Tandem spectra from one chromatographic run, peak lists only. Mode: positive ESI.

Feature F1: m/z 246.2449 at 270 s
strong (>30%): 246.2455
medium (5-30%): 70.0654 88.0776 106.0857 200.9453 202.2170 228.2347 230.9293 232.9343 239.9408

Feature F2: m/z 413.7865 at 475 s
strong (>30%): 125.0003 163.0156 337.2087 339.2214 357.2341 359.2468
medium (5-30%): 86.0968 180.9589 184.0751 321.2075 338.2116 340.2249 341.2392 355.2175

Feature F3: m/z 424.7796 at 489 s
strong (>30%): 343.1960 361.2054 371.2261 389.2344
medium (5-30%): 86.0974 124.9991 163.0160 184.0736 198.9704 216.9795 258.0405 264.2700 344.1981 345.2097

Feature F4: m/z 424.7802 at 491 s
strong (>30%): 163.0171 343.1952 361.2060 371.2282
medium (5-30%): 86.0954 125.0008 184.0754 198.9689 216.9793 331.2168 344.1996 345.2025 372.2276 389.2358

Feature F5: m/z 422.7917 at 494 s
strong (>30%): 163.0174 343.1969 361.2068
medium (5-30%): 86.0967 124.9995 162.9493 184.0741 331.2168 339.2248 344.2023 359.2495 363.2208 371.2269 389.2369

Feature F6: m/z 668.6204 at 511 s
strong (>30%): 283.2645 311.2973 668.6202
medium (5-30%): 284.2686 312.3006
weak (<5%): 184.0765 285.2753 313.3012

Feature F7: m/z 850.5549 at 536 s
strong (>30%): 782.5688 783.5712
medium (5-30%): 146.9817 184.0768 577.5166 599.5049 600.5098 723.4908 724.4970 784.5755
weak (<5%): 86.0974 578.5197 725.5026 848.5531

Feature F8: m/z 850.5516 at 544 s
strong (>30%): 146.9839 723.4933 782.5701 783.5715
medium (5-30%): 184.0723 577.5161 599.5060 600.5043 724.4974 725.5052 784.5787
weak (<5%): 601.5015 723.4283 783.4830

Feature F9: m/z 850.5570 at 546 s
strong (>30%): 146.9831 723.4954 782.5683 783.5707
medium (5-30%): 86.0977 184.0737 577.5211 578.5223 599.5026 600.5012 724.4953 784.5659
weak (<5%): 782.3716 789.4764

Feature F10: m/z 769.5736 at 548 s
strong (>30%): 184.0747
medium (5-30%): 86.0973 146.9826 185.0797 707.4968 709.5164 710.5158 756.5537 766.5715 767.5770
weak (<5%): 195.0036 561.5276 563.5410 599.4955

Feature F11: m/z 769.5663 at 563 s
strong (>30%): 146.9825 184.0752
medium (5-30%): 86.0970 195.0019 563.5430 577.5170 599.5065 697.4740 707.4949 709.5137 710.5196 756.5508 766.5746 767.5732

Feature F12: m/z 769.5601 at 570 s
strong (>30%): 146.9830 184.0743
medium (5-30%): 86.0982 195.0037 226.9526 563.5409 599.5027 697.4806 707.4939 709.5150 710.5123 756.5550 757.5574 766.5732

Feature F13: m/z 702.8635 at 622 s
strong (>30%): 226.9526
medium (5-30%): 90.9759 158.9653 265.9670 294.9414 362.9274 430.9138
weak (<5%): 129.9893 699.5101

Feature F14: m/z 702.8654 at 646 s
strong (>30%): 226.9528
medium (5-30%): 90.9778 158.9658 265.9633 294.9416 362.9274 430.9137
weak (<5%): 129.9886 159.9662 216.9215 226.8893 228.9598 313.3068

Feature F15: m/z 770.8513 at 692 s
strong (>30%): 226.9525
medium (5-30%): 158.9665 227.9569 265.9658 294.9411 362.9260 430.9149
weak (<5%): 90.9756

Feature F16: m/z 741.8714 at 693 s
strong (>30%): 226.9521 265.9636
medium (5-30%): 90.9783 129.9887 158.9654 197.9791 200.9538 236.9898 362.9294 401.9385

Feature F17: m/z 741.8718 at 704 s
strong (>30%): 226.9533 265.9640
medium (5-30%): 90.9811 129.9887 158.9662 197.9746 333.9519 401.9379 469.9283
weak (<5%): 266.9697 362.9317

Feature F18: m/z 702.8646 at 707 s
strong (>30%): 226.9526
medium (5-30%): 158.9657 294.9395 362.9294 430.9145
weak (<5%): 90.9782 227.9576 265.9621

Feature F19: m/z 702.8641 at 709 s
strong (>30%): 226.9528
medium (5-30%): 90.9774 158.9650 294.9388 362.9291 430.9135
weak (<5%): 227.9551 265.9640 363.9306

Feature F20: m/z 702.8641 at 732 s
strong (>30%): 226.9526
medium (5-30%): 90.9772 158.9653 362.9272 430.9149
weak (<5%): 227.9570 294.9423

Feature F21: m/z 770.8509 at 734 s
strong (>30%): 226.9525
medium (5-30%): 90.9765 158.9653 184.0749 288.9258 362.9251 430.9140 709.5151
weak (<5%): 164.0102 195.0046 220.9349 227.9560 725.5062 768.5751

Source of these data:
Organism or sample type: Mus musculus
Instrument: impact
Preparation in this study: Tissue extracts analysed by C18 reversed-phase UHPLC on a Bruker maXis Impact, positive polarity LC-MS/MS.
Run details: method: C18 RP-UHPLC positive maXis Impact; treatment: GBS colonization; material: cervix
Tags: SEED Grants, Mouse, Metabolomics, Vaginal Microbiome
